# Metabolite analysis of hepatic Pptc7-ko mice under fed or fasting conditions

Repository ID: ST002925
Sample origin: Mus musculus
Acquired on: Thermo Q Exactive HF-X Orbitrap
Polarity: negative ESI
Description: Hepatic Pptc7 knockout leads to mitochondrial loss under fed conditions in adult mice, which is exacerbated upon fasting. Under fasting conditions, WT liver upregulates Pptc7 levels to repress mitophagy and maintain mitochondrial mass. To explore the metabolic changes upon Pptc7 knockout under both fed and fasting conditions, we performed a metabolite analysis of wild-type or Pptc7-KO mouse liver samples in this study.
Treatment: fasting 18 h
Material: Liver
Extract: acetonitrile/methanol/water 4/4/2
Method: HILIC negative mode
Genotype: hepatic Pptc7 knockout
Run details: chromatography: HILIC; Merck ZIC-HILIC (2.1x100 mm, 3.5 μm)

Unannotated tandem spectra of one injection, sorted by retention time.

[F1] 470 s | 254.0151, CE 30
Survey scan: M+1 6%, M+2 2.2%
m/z  相対強度
61.987  100

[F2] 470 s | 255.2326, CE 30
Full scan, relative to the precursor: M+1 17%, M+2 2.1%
m/z  相対強度
61.987  7
255.233  100

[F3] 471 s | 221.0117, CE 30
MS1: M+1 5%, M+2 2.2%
m/z  相対強度
59.013  2
148.990  22
178.985  1
221.012  100

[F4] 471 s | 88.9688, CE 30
m/z  相対強度
71.013  100
87.008  54
88.969  87

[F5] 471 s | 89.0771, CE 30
m/z  相対強度
71.013  86
87.008  100
89.078  39

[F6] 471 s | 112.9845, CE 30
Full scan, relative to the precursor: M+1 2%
m/z  相対強度
68.995  100
112.985  6

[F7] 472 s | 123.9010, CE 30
m/z  相対強度
123.875  1
123.901  100
123.988  1
123.993  1
124.006  1
124.039  1

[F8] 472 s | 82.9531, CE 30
m/z  相対強度
55.018  1
66.958  4
82.953  100

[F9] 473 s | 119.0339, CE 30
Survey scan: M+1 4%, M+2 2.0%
m/z  相対強度
51.545  18
53.309  19
61.987  100
69.159  21
72.275  23
75.747  22
79.956  39
94.029  42
107.611  20
108.265  25

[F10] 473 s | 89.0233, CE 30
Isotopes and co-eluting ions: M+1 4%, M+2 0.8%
m/z  相対強度
71.013  2
87.008  1
89.023  100

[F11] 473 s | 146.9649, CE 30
m/z  相対強度
61.987  100

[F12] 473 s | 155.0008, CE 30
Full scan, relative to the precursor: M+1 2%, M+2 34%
m/z  相対強度
59.013  100

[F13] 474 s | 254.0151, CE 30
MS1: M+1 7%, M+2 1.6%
m/z  相対強度
61.987  100

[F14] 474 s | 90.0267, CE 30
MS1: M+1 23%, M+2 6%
m/z  相対強度
57.033  1
72.016  2
74.988  1
83.111  1
88.011  2
90.027  100

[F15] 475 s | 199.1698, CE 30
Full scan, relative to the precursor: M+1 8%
m/z  相対強度
103.975  1
199.170  100

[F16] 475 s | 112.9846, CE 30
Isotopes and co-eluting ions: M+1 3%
m/z  相対強度
68.995  100
112.985  6

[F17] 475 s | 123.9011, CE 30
m/z  相対強度
123.901  100
123.927  1
124.039  1

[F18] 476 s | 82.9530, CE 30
m/z  相対強度
55.018  1
66.958  4
82.953  100

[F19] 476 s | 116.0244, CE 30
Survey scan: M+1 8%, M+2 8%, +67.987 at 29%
m/z  相対強度
65.013  2
74.024  1
89.014  17
116.024  100

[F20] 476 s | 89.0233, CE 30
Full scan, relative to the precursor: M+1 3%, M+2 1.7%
m/z  相対強度
60.992  1
68.088  1
71.013  2
73.038  1
87.008  2
89.023  100

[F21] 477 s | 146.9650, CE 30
m/z  相対強度
61.987  100

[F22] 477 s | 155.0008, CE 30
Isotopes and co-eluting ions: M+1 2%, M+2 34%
m/z  相対強度
59.013  100

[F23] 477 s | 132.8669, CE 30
m/z  相対強度
132.867  100
132.899  1

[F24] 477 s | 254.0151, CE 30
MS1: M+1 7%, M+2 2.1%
m/z  相対強度
61.987  100

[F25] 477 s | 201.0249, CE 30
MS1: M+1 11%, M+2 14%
m/z  相対強度
59.013  100
157.035  13
201.025  30

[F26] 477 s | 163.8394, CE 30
m/z  相対強度
66.009  1
147.044  1
163.839  100

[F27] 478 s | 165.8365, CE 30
m/z  相対強度
165.837  100
166.017  1
166.053  1

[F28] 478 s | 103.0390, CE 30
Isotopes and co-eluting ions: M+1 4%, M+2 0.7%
m/z  相対強度
57.033  4
59.013  100
103.039  27

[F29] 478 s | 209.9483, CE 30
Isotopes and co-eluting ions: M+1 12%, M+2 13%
m/z  相対強度
61.987  98
209.949  100

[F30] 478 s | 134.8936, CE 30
m/z  相対強度
99.925  1
134.894  100

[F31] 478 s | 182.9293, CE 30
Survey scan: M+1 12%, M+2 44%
m/z  相対強度
61.987  79
182.929  100

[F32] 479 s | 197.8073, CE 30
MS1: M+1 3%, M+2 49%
m/z  相対強度
160.841  24
162.838  64
197.807  100

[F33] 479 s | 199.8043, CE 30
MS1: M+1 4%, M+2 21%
m/z  相対強度
162.838  44
164.835  39
199.804  100

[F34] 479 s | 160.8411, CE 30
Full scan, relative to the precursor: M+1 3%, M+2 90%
m/z  相対強度
61.987  1
160.841  100

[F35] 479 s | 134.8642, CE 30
m/z  相対強度
99.925  2
134.865  100

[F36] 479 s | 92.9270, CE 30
m/z  相対強度
65.013  11
65.997  3
92.927  100

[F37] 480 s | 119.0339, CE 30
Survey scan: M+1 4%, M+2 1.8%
m/z  相対強度
52.955  5
61.987  100
63.093  5
77.875  5
79.956  10

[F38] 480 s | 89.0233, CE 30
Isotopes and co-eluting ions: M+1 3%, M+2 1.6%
m/z  相対強度
71.013  2
87.008  1
89.023  100

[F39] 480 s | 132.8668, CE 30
m/z  相対強度
132.867  100
132.899  5
132.963  1
132.969  1

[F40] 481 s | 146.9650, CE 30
m/z  相対強度
61.987  100
